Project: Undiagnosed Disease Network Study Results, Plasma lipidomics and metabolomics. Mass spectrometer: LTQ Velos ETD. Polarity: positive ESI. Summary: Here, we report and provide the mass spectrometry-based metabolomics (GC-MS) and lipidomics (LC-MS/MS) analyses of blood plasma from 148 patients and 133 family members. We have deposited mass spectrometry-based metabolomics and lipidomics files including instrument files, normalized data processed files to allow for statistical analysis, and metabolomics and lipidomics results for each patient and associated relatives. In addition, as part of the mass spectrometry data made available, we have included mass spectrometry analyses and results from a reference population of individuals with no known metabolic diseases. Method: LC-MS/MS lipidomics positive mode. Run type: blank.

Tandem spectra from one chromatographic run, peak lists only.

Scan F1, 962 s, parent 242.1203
{"MZ": [98.1192, 136.8612, 142.0811, 144.1564, 168.0219, 169.0086, 182.0381, 183.1823, 195.1034, 196.1386, 200.1843, 206.7580, 224.1901, 225.2652], "abundance": [15, 11, 10, 10, 13, 28, 75, 13, 14, 27, 13, 18, 100, 31]}

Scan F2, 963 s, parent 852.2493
{"MZ": [355.1075, 356.1597, 357.0746, 371.0587, 429.0908, 431.1400, 504.2931, 505.1326, 579.2704, 767.3834, 792.1440, 815.9150, 817.1567, 834.3135], "abundance": [48, 33, 46, 17, 17, 21, 15, 20, 16, 22, 18, 36, 100, 20]}

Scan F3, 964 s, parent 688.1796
{"MZ": [223.0638, 224.0642, 225.0486, 281.0514, 282.0515, 283.0480, 285.0098, 299.0605, 300.0616, 301.0594, 355.0701, 356.0705, 357.0674, 431.0863], "abundance": [87, 21, 32, 64, 22, 38, 21, 36, 16, 31, 92, 47, 100, 21]}

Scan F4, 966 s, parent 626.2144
{"MZ": [149.0446, 223.0638, 225.0434, 266.9992, 281.0512, 285.0098, 297.0816, 299.0620, 341.0176, 355.0699, 359.0286, 371.1008, 371.1620, 429.0877], "abundance": [5, 34, 9, 11, 30, 21, 3, 21, 18, 100, 14, 6, 4, 6]}

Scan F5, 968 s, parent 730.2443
{"MZ": [149.0451, 221.0850, 223.0634, 225.0425, 251.0962, 266.9973, 268.9796, 281.0515, 285.0094, 299.0619, 341.0179, 355.0699, 359.0285, 429.0891], "abundance": [12, 4, 13, 9, 4, 12, 4, 18, 26, 19, 46, 100, 36, 18]}

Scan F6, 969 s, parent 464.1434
{"MZ": [147.0650, 149.0449, 151.0420, 225.0448, 227.0394, 324.9721, 340.9911, 341.0189, 342.0186, 343.0152, 359.0276, 360.0293, 361.0260, 431.0875], "abundance": [8, 21, 8, 8, 5, 6, 5, 20, 16, 100, 13, 12, 78, 38]}

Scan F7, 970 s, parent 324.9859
{"MZ": [113.0015, 123.0459, 201.0670, 209.0588, 210.9529, 219.1130, 237.2104, 252.2787, 264.9974, 279.1818, 280.2013, 291.1106, 307.2942, 308.2108], "abundance": [24, 24, 21, 16, 21, 11, 13, 10, 34, 18, 28, 12, 100, 26]}

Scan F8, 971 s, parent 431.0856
{"MZ": [340.9922, 342.0067, 342.9787, 358.9022, 360.1585, 360.9647], "abundance": [19, 20, 100, 3, 5, 15]}

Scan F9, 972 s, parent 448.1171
{"MZ": [147.0649, 149.0447, 150.0441, 151.0415, 225.0433, 324.9601, 325.9706, 327.9832, 342.0186, 343.0154, 344.0157, 360.0292, 361.0265, 362.0263], "abundance": [7, 35, 10, 13, 7, 6, 5, 7, 22, 37, 100, 13, 34, 67]}

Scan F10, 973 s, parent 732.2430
{"MZ": [355.1372, 357.1242, 371.0819, 373.1579, 429.1090, 430.1068, 431.0795, 445.1544, 446.0898, 447.1241, 521.1260, 653.1653, 668.3968, 669.1049], "abundance": [13, 16, 13, 17, 56, 50, 100, 19, 15, 36, 8, 17, 29, 100]}

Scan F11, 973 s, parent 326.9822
{"MZ": [310.9619, 326.9844], "abundance": [1, 100]}

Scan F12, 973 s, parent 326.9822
{"MZ": [123.1348, 124.8892, 132.9415, 164.2125, 195.1570, 197.0014, 203.1030, 211.1893, 250.9976, 253.3186, 266.8777, 271.3310, 308.3400, 309.2514], "abundance": [30, 18, 46, 28, 26, 32, 25, 19, 46, 36, 63, 25, 53, 100]}

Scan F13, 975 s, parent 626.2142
{"MZ": [149.0448, 223.0638, 225.0430, 237.0796, 266.9995, 281.0510, 285.0098, 299.0617, 324.9696, 341.0184, 355.0699, 359.0287, 371.1632, 429.0907], "abundance": [7, 36, 12, 7, 11, 31, 27, 22, 7, 18, 100, 16, 7, 8]}

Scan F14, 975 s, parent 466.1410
{"MZ": [147.0658, 151.0415, 187.2036, 191.8788, 322.8870, 340.9937, 343.0168, 344.0144, 345.0123, 361.0273, 362.0241, 363.0235, 433.0851], "abundance": [10, 18, 9, 9, 9, 23, 33, 30, 100, 28, 17, 59, 51]}

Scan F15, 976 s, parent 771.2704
{"MZ": [635.0442, 641.4049, 685.2061, 686.1906, 687.0308, 708.3975, 709.5228, 710.8616, 711.7244, 712.7044, 713.4732, 735.0714, 752.6451, 753.5486], "abundance": [32, 35, 26, 43, 17, 22, 16, 28, 55, 22, 28, 35, 59, 100]}

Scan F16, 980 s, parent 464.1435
{"MZ": [119.8860, 147.0658, 149.0448, 151.0410, 193.0611, 341.0156, 342.0172, 343.0154, 348.7497, 360.0302, 361.0262, 416.6681, 431.0897, 432.1378], "abundance": [6, 8, 24, 8, 6, 30, 15, 100, 7, 7, 67, 6, 34, 6]}

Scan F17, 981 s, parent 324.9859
{"MZ": [99.0332, 112.9810, 123.0147, 135.0672, 137.0622, 179.2092, 209.1222, 236.8218, 265.1953, 268.0272, 271.1783, 279.1445, 297.1564, 307.0652], "abundance": [15, 12, 9, 8, 9, 7, 12, 31, 17, 8, 9, 12, 7, 100]}

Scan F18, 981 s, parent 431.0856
{"MZ": [340.9894, 342.0207, 342.9757, 359.9734, 360.9395], "abundance": [14, 14, 100, 4, 17]}

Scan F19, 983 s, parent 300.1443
{"MZ": [124.1507, 138.0028, 165.0769, 168.0424, 199.9366, 205.1630, 218.0421, 237.2762, 240.1950, 241.1484, 242.2632, 265.1341, 282.1528, 283.1925], "abundance": [8, 8, 8, 15, 9, 7, 7, 8, 20, 8, 10, 10, 54, 100]}

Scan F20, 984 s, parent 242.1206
{"MZ": [81.0101, 126.0844, 169.0488, 182.0072, 183.1432, 196.2405, 197.2481, 201.1284, 205.2625, 206.1055, 208.1841, 222.1659, 224.2123, 225.0720], "abundance": [23, 16, 12, 84, 21, 8, 8, 17, 13, 14, 12, 9, 100, 56]}

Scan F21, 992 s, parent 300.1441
{"MZ": [100.0454, 114.1353, 167.1943, 199.0854, 215.1964, 232.1238, 240.2091, 244.0598, 254.2770, 256.0855, 258.2391, 272.1740, 282.1053, 283.2224], "abundance": [20, 10, 12, 13, 16, 36, 25, 7, 26, 7, 15, 9, 43, 100]}

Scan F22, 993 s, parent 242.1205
{"MZ": [85.0222, 105.9948, 121.1059, 153.1577, 154.1570, 159.1549, 169.1643, 171.0201, 182.0406, 184.0009, 195.1927, 198.9020, 224.1547, 225.2182], "abundance": [6, 6, 11, 9, 16, 6, 8, 10, 72, 7, 11, 7, 100, 39]}

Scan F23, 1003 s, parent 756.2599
{"MZ": [276.9690, 354.9354, 369.0114, 371.0928, 428.9829, 445.0410, 650.8117, 670.8854, 693.1870, 719.6191, 720.4769, 721.2073, 737.6723, 738.5009], "abundance": [22, 19, 8, 14, 100, 16, 44, 13, 6, 8, 9, 26, 9, 13]}

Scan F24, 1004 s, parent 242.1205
{"MZ": [150.1006, 168.1349, 170.1396, 182.0567, 183.1630, 184.1585, 185.1819, 196.1062, 199.8899, 205.2229, 214.1765, 215.1482, 224.2329, 225.1764], "abundance": [7, 8, 16, 79, 10, 19, 10, 8, 22, 17, 8, 14, 100, 49]}

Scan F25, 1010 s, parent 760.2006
{"MZ": [149.0449, 184.0733, 207.0310, 223.0636, 225.0429, 266.9986, 281.0509, 285.0095, 299.0612, 341.0172, 355.0697, 359.0282, 371.1013, 429.0883], "abundance": [8, 13, 5, 24, 12, 11, 30, 31, 20, 27, 100, 22, 6, 11]}

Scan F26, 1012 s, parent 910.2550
{"MZ": [266.8427, 280.9781, 340.9122, 354.9561, 370.9619, 428.9053, 445.1085, 503.0828, 577.1408, 649.4947, 650.7585, 825.1329, 873.0661, 875.1039], "abundance": [6, 12, 19, 64, 13, 100, 8, 13, 6, 14, 13, 4, 5, 7]}

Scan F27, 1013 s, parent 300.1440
{"MZ": [148.0827, 167.9701, 169.2019, 170.9490, 182.2150, 184.0225, 199.8361, 212.1463, 240.1555, 241.1553, 254.2812, 265.1629, 282.2951, 283.0943], "abundance": [20, 31, 27, 17, 37, 19, 54, 49, 82, 29, 31, 77, 62, 100]}

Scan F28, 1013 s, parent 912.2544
{"MZ": [280.9994, 341.0027, 343.0010, 354.9937, 356.0180, 356.9846, 371.0980, 373.0450, 428.9836, 430.0389, 431.0393, 504.9764, 875.1636, 877.1548], "abundance": [14, 19, 14, 57, 49, 37, 23, 15, 97, 56, 100, 17, 34, 25]}

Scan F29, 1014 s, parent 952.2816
{"MZ": [691.1497, 698.5240, 833.1506, 867.9011, 869.0891, 876.1514, 887.5166, 892.6324, 903.4186, 906.5212, 923.0069, 935.2496, 935.8680, 939.1494], "abundance": [47, 37, 40, 67, 49, 69, 40, 100, 48, 53, 38, 77, 97, 37]}

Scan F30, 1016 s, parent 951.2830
{"MZ": [363.3781, 615.6149, 631.6713, 719.4529, 821.4767, 833.3516, 866.2468, 867.1252, 892.9681, 908.1507, 923.6402, 924.7450, 933.3021, 934.4409], "abundance": [13, 13, 11, 11, 23, 16, 51, 17, 13, 16, 17, 23, 100, 40]}

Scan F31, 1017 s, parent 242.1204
{"MZ": [81.0498, 98.0162, 128.1693, 142.1490, 164.0751, 166.1669, 183.1292, 195.2304, 200.1720, 206.1102, 207.2160, 223.2356, 224.2394, 225.2287], "abundance": [13, 9, 12, 9, 6, 10, 24, 7, 36, 14, 11, 45, 100, 36]}

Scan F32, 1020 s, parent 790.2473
{"MZ": [149.0448, 221.0847, 223.0637, 225.0430, 237.0794, 266.9991, 281.0511, 285.0097, 299.0616, 341.0176, 355.0698, 359.0284, 415.0365, 429.0875], "abundance": [17, 5, 14, 10, 66, 15, 37, 24, 24, 39, 100, 29, 9, 14]}

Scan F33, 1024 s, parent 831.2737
{"MZ": [227.1705, 519.2088, 527.4210, 695.4523, 736.0682, 738.0177, 743.6491, 746.3671, 769.7463, 771.4404, 773.1423, 799.7408, 812.6957, 813.5361], "abundance": [24, 28, 20, 19, 24, 18, 22, 41, 23, 40, 56, 19, 100, 52]}

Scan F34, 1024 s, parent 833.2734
{"MZ": [267.0027, 355.1830, 557.9369, 592.3326, 622.6773, 745.3038, 748.1986, 773.5633, 774.7816, 775.6635, 795.3832, 814.7787, 815.6304, 816.8424], "abundance": [30, 59, 32, 33, 29, 34, 52, 100, 42, 33, 40, 33, 83, 35]}

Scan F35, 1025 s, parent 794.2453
{"MZ": [281.0243, 282.9951, 357.0402, 373.0910, 431.0580, 431.9256, 433.0995, 447.0493, 504.0397, 505.0478, 506.0282, 507.0837, 744.9439, 759.1492], "abundance": [10, 13, 12, 10, 30, 11, 11, 9, 14, 44, 40, 38, 100, 30]}

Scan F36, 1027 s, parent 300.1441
{"MZ": [147.1916, 161.0642, 167.0997, 206.9778, 226.2527, 240.1786, 240.9722, 242.2990, 254.2656, 264.1028, 265.1757, 269.2631, 282.3456, 283.2766], "abundance": [9, 13, 10, 25, 11, 10, 13, 15, 9, 10, 10, 13, 80, 100]}

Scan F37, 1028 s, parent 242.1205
{"MZ": [130.0892, 142.0562, 155.1419, 158.0531, 159.8961, 169.0924, 181.0865, 182.0910, 183.1166, 200.1810, 206.1088, 214.1774, 224.1779, 225.1830], "abundance": [10, 9, 11, 9, 12, 10, 18, 59, 24, 18, 26, 20, 100, 35]}

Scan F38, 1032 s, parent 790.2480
{"MZ": [133.0865, 149.0444, 223.0624, 225.0435, 237.0794, 281.0511, 285.0097, 299.0626, 341.0172, 355.0696, 359.0288, 371.1608, 376.1579, 449.9279], "abundance": [15, 14, 10, 10, 78, 33, 27, 22, 39, 100, 34, 12, 10, 9]}

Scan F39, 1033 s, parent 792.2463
{"MZ": [281.0808, 282.9641, 355.0914, 429.0927, 431.0415, 447.1465, 504.0661, 505.0165, 521.1230, 707.0290, 742.9572, 756.9982, 774.4878, 775.4337], "abundance": [16, 17, 15, 28, 38, 24, 26, 70, 14, 38, 100, 46, 65, 18]}

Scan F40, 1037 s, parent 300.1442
{"MZ": [124.0872, 210.9865, 214.1710, 229.1568, 234.2788, 240.2202, 241.0733, 256.1539, 258.1780, 265.0936, 269.3375, 272.2420, 282.0894, 283.2792], "abundance": [9, 13, 19, 8, 13, 20, 17, 18, 16, 8, 10, 14, 100, 94]}

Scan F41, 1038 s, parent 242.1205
{"MZ": [152.9028, 156.1058, 159.0000, 169.0158, 181.1660, 182.1322, 196.0205, 198.9917, 199.8702, 212.2054, 223.0849, 224.1218, 225.1642, 225.8028], "abundance": [9, 16, 8, 28, 10, 91, 26, 10, 10, 13, 17, 100, 56, 12]}

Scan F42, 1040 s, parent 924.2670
{"MZ": [149.0449, 221.0844, 223.0634, 225.0430, 266.9990, 281.0513, 285.0096, 299.0615, 341.0176, 355.0699, 359.0285, 371.1004, 415.0371, 429.0882], "abundance": [12, 6, 12, 13, 16, 30, 36, 20, 45, 100, 35, 4, 5, 14]}

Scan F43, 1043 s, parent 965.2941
{"MZ": [357.1403, 371.2135, 602.1688, 653.5267, 743.0769, 744.0467, 795.8264, 880.7963, 881.5909, 906.5356, 929.8302, 947.4998, 948.6020, 949.6919], "abundance": [22, 36, 22, 26, 26, 46, 24, 82, 29, 30, 60, 37, 100, 92]}

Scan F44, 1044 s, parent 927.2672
{"MZ": [340.9776, 343.0043, 354.9880, 356.0310, 357.0596, 358.0435, 372.1528, 373.0819, 429.0829, 429.9983, 430.9929, 432.0788, 891.2098, 892.0950], "abundance": [10, 13, 28, 24, 22, 14, 12, 16, 25, 46, 43, 28, 32, 100]}

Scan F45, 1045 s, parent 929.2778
{"MZ": [355.0128, 356.0345, 356.9956, 358.0257, 372.1230, 373.0823, 430.1301, 431.0476, 432.0306, 433.0637, 434.0933, 892.4340, 893.4246, 894.1170], "abundance": [12, 18, 25, 16, 11, 15, 22, 37, 32, 22, 13, 12, 22, 100]}

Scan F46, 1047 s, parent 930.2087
{"MZ": [896.3456], "abundance": [100]}

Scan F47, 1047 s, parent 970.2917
{"MZ": [340.9546, 343.0138, 375.1950, 534.5413, 712.8235, 762.1514, 792.3098, 822.2817, 907.3547, 909.6147, 911.1119, 929.7192, 952.6888, 955.0640], "abundance": [62, 21, 24, 51, 26, 27, 20, 24, 35, 36, 47, 37, 100, 58]}

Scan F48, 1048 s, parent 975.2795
{"MZ": [482.4752, 641.1038, 670.5120, 689.5421, 767.3706, 803.4642, 890.6214, 901.7708, 914.9552, 917.6360, 929.0727, 931.6956, 938.6252, 957.8811], "abundance": [67, 24, 46, 40, 47, 32, 33, 26, 32, 33, 28, 47, 42, 100]}

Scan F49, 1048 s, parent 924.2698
{"MZ": [147.0657, 149.0447, 223.0637, 225.0430, 266.9986, 281.0509, 285.0099, 299.0616, 341.0178, 355.0699, 359.0284, 371.1031, 415.0379, 429.0879], "abundance": [4, 12, 10, 12, 17, 28, 31, 22, 39, 100, 32, 5, 6, 9]}

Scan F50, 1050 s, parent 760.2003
{"MZ": [149.0450, 207.0324, 223.0638, 225.0429, 266.9989, 281.0512, 285.0098, 299.0617, 341.0176, 355.0701, 359.0287, 371.1006, 415.0371, 429.0887], "abundance": [7, 5, 46, 17, 12, 47, 23, 33, 23, 100, 18, 7, 4, 13]}

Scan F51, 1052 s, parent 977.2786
{"MZ": [497.1045, 658.8335, 669.4777, 695.9891, 733.5029, 745.9336, 813.0438, 824.9999, 839.6168, 883.7845, 900.6796, 919.7819, 931.8131, 974.8953], "abundance": [17, 22, 100, 23, 21, 30, 18, 29, 26, 29, 24, 30, 42, 23]}

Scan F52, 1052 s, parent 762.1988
{"MZ": [223.0638, 225.0452, 281.0511, 282.0517, 283.0488, 285.0099, 299.0612, 301.0590, 341.0160, 343.0167, 355.0701, 356.0705, 357.0677, 359.0291], "abundance": [71, 26, 62, 19, 31, 39, 42, 19, 22, 17, 100, 50, 94, 17]}

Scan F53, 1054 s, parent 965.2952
{"MZ": [221.1186, 358.4219, 382.9426, 486.5171, 545.0837, 641.4162, 737.8251, 763.3759, 793.4148, 881.0093, 895.8459, 902.1359, 947.8135, 948.7113], "abundance": [24, 28, 37, 29, 74, 31, 22, 28, 32, 54, 28, 20, 100, 26]}

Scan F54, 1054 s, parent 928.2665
{"MZ": [355.0967, 356.0255, 356.9564, 358.0491, 373.0548, 374.0602, 429.0397, 430.0844, 430.9623, 432.1326, 433.0613, 447.0327, 892.5369, 893.1737], "abundance": [22, 25, 36, 20, 19, 15, 23, 29, 46, 19, 17, 18, 19, 100]}

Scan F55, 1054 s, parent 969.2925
{"MZ": [371.9464, 452.2493, 472.7585, 507.4293, 653.5911, 655.6207, 767.9967, 769.6190, 811.7064, 827.6420, 909.5263, 928.6411, 933.1536, 951.5696], "abundance": [48, 49, 57, 22, 33, 48, 100, 26, 49, 19, 24, 35, 21, 61]}

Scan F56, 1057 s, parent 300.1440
{"MZ": [116.0896, 138.0956, 178.9352, 209.2253, 214.9891, 237.2868, 240.8143, 254.1347, 255.1756, 264.1941, 265.2734, 268.2981, 282.1464, 283.1655], "abundance": [13, 16, 45, 14, 31, 12, 68, 40, 29, 23, 25, 11, 88, 100]}

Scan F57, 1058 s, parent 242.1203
{"MZ": [93.0486, 126.0733, 142.0266, 168.9725, 178.2287, 181.1848, 182.0545, 183.0807, 196.0876, 200.0457, 209.8548, 213.7712, 223.9316, 225.1821], "abundance": [6, 6, 10, 16, 11, 15, 100, 20, 16, 42, 8, 18, 81, 68]}

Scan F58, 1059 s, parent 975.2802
{"MZ": [599.4696, 685.3157, 728.7185, 742.3601, 751.2353, 821.2171, 838.5356, 882.7946, 887.2115, 889.8812, 915.5549, 917.4499, 928.1368, 957.6387], "abundance": [26, 29, 27, 22, 24, 23, 25, 29, 46, 70, 37, 22, 23, 100]}

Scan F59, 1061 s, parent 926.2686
{"MZ": [281.0621, 354.9988, 356.1474, 357.0825, 371.1167, 372.0024, 373.1835, 429.0876, 430.0546, 430.9909, 445.0016, 446.9615, 890.4974, 891.1149], "abundance": [14, 40, 28, 27, 24, 14, 15, 81, 51, 74, 18, 14, 47, 100]}

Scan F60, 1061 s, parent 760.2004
{"MZ": [149.0449, 207.0321, 223.0638, 225.0430, 266.9991, 281.0513, 285.0098, 297.0832, 299.0617, 341.0177, 355.0701, 359.0287, 371.1018, 429.0885], "abundance": [7, 8, 48, 22, 17, 50, 32, 4, 37, 26, 100, 20, 4, 10]}

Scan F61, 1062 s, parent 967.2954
{"MZ": [339.0898, 340.2976, 353.3005, 487.1392, 523.5120, 793.2747, 853.0963, 868.5913, 882.0724, 907.9719, 909.2622, 932.3578, 949.5495, 950.4544], "abundance": [14, 16, 14, 24, 14, 21, 15, 22, 42, 16, 15, 17, 100, 14]}

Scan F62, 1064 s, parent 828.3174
{"MZ": [341.0939, 355.1130, 429.1318, 445.1362, 665.8782, 667.0643, 714.5273, 743.1250, 744.0773, 768.6318, 770.5925, 810.5221, 811.6272, 819.3932], "abundance": [11, 19, 100, 9, 6, 41, 5, 21, 6, 7, 6, 25, 16, 7]}

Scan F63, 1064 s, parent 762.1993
{"MZ": [223.0637, 225.0449, 266.9991, 281.0511, 282.0516, 283.0485, 285.0093, 299.0612, 301.0594, 341.0169, 343.0159, 355.0697, 356.0707, 357.0675], "abundance": [71, 35, 21, 67, 23, 27, 39, 47, 23, 21, 20, 100, 54, 92]}

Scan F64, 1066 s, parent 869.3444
{"MZ": [387.3228, 754.5917, 778.7842, 781.8331, 783.7383, 784.5485, 806.6936, 809.1320, 810.0129, 811.5012, 850.6575, 851.6423, 852.6074, 862.5536], "abundance": [21, 27, 21, 25, 30, 100, 21, 34, 59, 26, 72, 83, 34, 39]}

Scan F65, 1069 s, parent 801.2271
{"MZ": [685.6448, 713.7545, 715.8500, 727.6028, 737.8703, 738.8499, 740.6937, 741.6017, 742.6246, 743.4673, 755.3828, 765.2708, 782.5300, 783.6016], "abundance": [25, 40, 47, 23, 32, 22, 38, 63, 32, 38, 28, 25, 100, 100]}

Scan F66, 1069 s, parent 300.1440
{"MZ": [99.0142, 100.0807, 124.0643, 129.0866, 213.2158, 214.9891, 223.2783, 237.1373, 240.1935, 245.0371, 259.0269, 281.2664, 282.1527, 283.1843], "abundance": [19, 15, 10, 8, 8, 23, 8, 16, 15, 16, 22, 16, 94, 100]}

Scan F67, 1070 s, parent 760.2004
{"MZ": [149.0450, 207.0324, 223.0637, 225.0429, 266.9988, 281.0511, 285.0096, 297.0825, 299.0615, 341.0175, 355.0699, 359.0286, 371.1014, 429.0884], "abundance": [4, 6, 45, 18, 12, 46, 24, 4, 33, 14, 100, 10, 6, 12]}

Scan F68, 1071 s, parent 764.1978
{"MZ": [223.0637, 224.0637, 225.0579, 281.0510, 282.0523, 283.0485, 287.0060, 299.0607, 301.0588, 355.0705, 356.0699, 357.0675, 358.0682, 359.0632], "abundance": [40, 18, 35, 29, 18, 39, 22, 23, 28, 44, 43, 100, 34, 24]}

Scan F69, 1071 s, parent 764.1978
{"MZ": [269.0641, 355.0063, 355.9879, 357.0796, 358.0105, 359.0168, 371.0856, 372.0258, 373.0492, 374.0345, 375.0549, 431.0059, 447.0012, 746.4112], "abundance": [18, 32, 31, 84, 34, 32, 32, 36, 100, 35, 36, 19, 11, 17]}

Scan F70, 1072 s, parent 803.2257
{"MZ": [413.3030, 613.3993, 673.2601, 717.9527, 718.8238, 741.7042, 743.4896, 745.3323, 767.0516, 771.2783, 784.6946, 785.6118, 786.2957, 794.5467], "abundance": [90, 29, 26, 30, 31, 25, 100, 27, 28, 24, 81, 82, 28, 31]}

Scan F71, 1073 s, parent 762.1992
{"MZ": [223.0637, 224.0641, 225.0451, 266.9984, 281.0510, 282.0520, 283.0484, 285.0096, 287.0064, 299.0614, 301.0594, 355.0698, 356.0710, 357.0675], "abundance": [79, 19, 31, 16, 56, 20, 28, 31, 16, 36, 17, 100, 56, 91]}

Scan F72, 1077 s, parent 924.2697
{"MZ": [266.9935, 281.1512, 341.0649, 355.1002, 370.9678, 429.0510, 445.0952, 503.0687, 519.0894, 577.0521, 839.0077, 889.0276, 905.8893, 906.7057], "abundance": [11, 10, 28, 70, 25, 100, 27, 20, 18, 10, 14, 82, 19, 37]}

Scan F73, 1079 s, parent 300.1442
{"MZ": [109.0868, 114.1502, 123.0052, 182.8755, 195.1890, 215.1264, 226.0111, 240.2678, 253.1328, 258.1333, 264.1557, 265.1355, 282.1569, 283.1408], "abundance": [13, 12, 23, 18, 18, 16, 20, 13, 25, 13, 13, 13, 100, 100]}

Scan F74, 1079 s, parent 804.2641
{"MZ": [149.0449, 223.0635, 225.0446, 266.9998, 281.0514, 282.0515, 285.0099, 299.0612, 341.0175, 342.0173, 355.0701, 356.0705, 359.0285, 360.0289], "abundance": [29, 19, 17, 18, 47, 18, 36, 33, 51, 33, 100, 83, 32, 29]}

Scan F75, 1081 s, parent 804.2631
{"MZ": [147.0658, 149.0448, 221.0849, 223.0639, 225.0430, 266.9986, 281.0511, 285.0101, 299.0619, 341.0177, 355.0700, 359.0290, 415.0371, 429.0888], "abundance": [6, 19, 7, 15, 14, 15, 39, 27, 31, 47, 100, 33, 14, 13]}

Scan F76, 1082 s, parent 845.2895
{"MZ": [658.3111, 686.0845, 713.5610, 727.8076, 757.5540, 760.1280, 771.8868, 782.1605, 784.9465, 785.7308, 787.2057, 788.4411, 826.6125, 827.6404], "abundance": [46, 27, 34, 38, 30, 88, 41, 28, 41, 63, 73, 36, 100, 97]}

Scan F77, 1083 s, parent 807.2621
{"MZ": [280.9269, 281.9223, 282.9399, 354.9833, 428.9406, 429.9678, 430.9822, 431.9693, 502.9824, 504.0101, 504.9947, 505.9915, 742.8476, 743.9948], "abundance": [16, 20, 11, 9, 10, 18, 21, 22, 14, 36, 46, 55, 25, 100]}

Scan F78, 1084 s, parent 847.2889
{"MZ": [283.1333, 309.1460, 594.7595, 625.5309, 629.7708, 661.1379, 711.9990, 761.9835, 786.8558, 787.5101, 811.1780, 828.8800, 829.7372, 847.2847], "abundance": [11, 13, 10, 15, 11, 11, 16, 26, 13, 20, 11, 21, 63, 100]}

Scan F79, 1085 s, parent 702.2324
{"MZ": [223.0636, 281.0512, 283.0482, 285.0095, 287.0065, 299.0601, 301.0591, 341.0183, 343.0151, 355.0703, 356.0714, 357.0678, 359.0287, 361.0255], "abundance": [23, 33, 18, 31, 16, 19, 15, 21, 24, 92, 48, 100, 15, 22]}

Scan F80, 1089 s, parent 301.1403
{"MZ": [113.1117, 139.0036, 142.0531, 159.1568, 162.9919, 211.0388, 212.9875, 227.1298, 240.2072, 241.1457, 245.0504, 255.1346, 283.1454, 284.2719], "abundance": [5, 5, 6, 7, 5, 16, 8, 8, 100, 15, 18, 23, 28, 15]}

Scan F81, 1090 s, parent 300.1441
{"MZ": [168.0410, 173.1662, 199.0266, 211.9985, 226.2081, 227.2648, 240.2427, 254.2215, 254.9463, 257.2222, 258.0635, 264.1342, 282.2304, 283.1257], "abundance": [7, 10, 16, 10, 12, 7, 34, 17, 7, 16, 18, 27, 35, 100]}

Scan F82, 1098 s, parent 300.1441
{"MZ": [156.1072, 169.0957, 176.0298, 198.8785, 211.1421, 214.1593, 219.1447, 237.1134, 240.1250, 243.2567, 245.1718, 258.3103, 282.0778, 283.1416], "abundance": [5, 5, 12, 13, 6, 7, 11, 9, 8, 8, 9, 6, 55, 100]}

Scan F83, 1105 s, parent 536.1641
{"MZ": [147.0657, 149.0448, 167.0555, 221.0845, 223.0638, 239.0951, 281.0512, 299.0617, 326.9659, 341.0177, 344.9765, 359.0287, 415.0369, 503.1077], "abundance": [14, 51, 7, 14, 11, 4, 100, 72, 12, 17, 17, 12, 57, 4]}

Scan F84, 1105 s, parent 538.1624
{"MZ": [147.0656, 149.0448, 151.0416, 221.0844, 281.0511, 282.0515, 283.0483, 299.0614, 300.0621, 301.0591, 328.9629, 343.0152, 346.9739, 417.0346], "abundance": [22, 78, 21, 17, 88, 41, 99, 64, 32, 72, 17, 20, 21, 100]}

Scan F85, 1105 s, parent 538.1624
{"MZ": [281.0546, 282.0663, 283.0609, 504.1342, 505.0661, 520.4948, 521.1324], "abundance": [10, 5, 14, 4, 52, 14, 100]}

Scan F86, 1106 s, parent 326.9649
{"MZ": [132.9882, 137.0085, 156.1057, 177.1099, 197.0207, 239.1563, 250.9773, 266.1942, 267.2722, 282.1508, 283.1841, 288.8716, 308.2281, 309.2181], "abundance": [40, 29, 28, 26, 29, 25, 99, 54, 100, 25, 27, 38, 46, 77]}

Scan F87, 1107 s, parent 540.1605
{"MZ": [149.0446, 151.0415, 281.0508, 282.0511, 283.0481, 284.0486, 285.0454, 299.0605, 301.0587, 302.0591, 303.0566, 417.0345, 418.0343, 419.0324], "abundance": [55, 43, 33, 25, 100, 33, 39, 20, 70, 26, 29, 28, 22, 74]}

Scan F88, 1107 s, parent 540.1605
{"MZ": [282.0870, 283.0171, 283.9942, 285.0179, 300.9897, 506.0945, 507.0364, 522.2587, 523.0563], "abundance": [4, 10, 5, 5, 3, 5, 51, 8, 100]}

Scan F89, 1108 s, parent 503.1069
{"MZ": [147.0657, 149.0449, 167.0555, 221.0844, 239.0950, 281.0512, 299.0617, 326.9659, 341.0178, 344.9766, 359.0287, 415.0370], "abundance": [28, 100, 12, 25, 8, 84, 62, 28, 23, 37, 16, 56]}

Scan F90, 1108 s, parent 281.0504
{"MZ": [95.0000, 104.9291, 137.0849, 153.1036, 167.0842, 193.0613, 205.0901, 207.1248, 223.0724, 235.1190, 244.9541, 263.1645, 264.9979, 266.9318], "abundance": [10, 9, 18, 15, 19, 19, 18, 17, 15, 10, 13, 100, 28, 78]}

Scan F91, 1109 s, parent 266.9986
{"MZ": [92.8849, 117.1274, 145.1053, 146.1315, 154.9950, 162.1607, 195.9850, 227.9255, 248.9782, 249.9883], "abundance": [31, 38, 56, 38, 33, 37, 33, 63, 100, 50]}
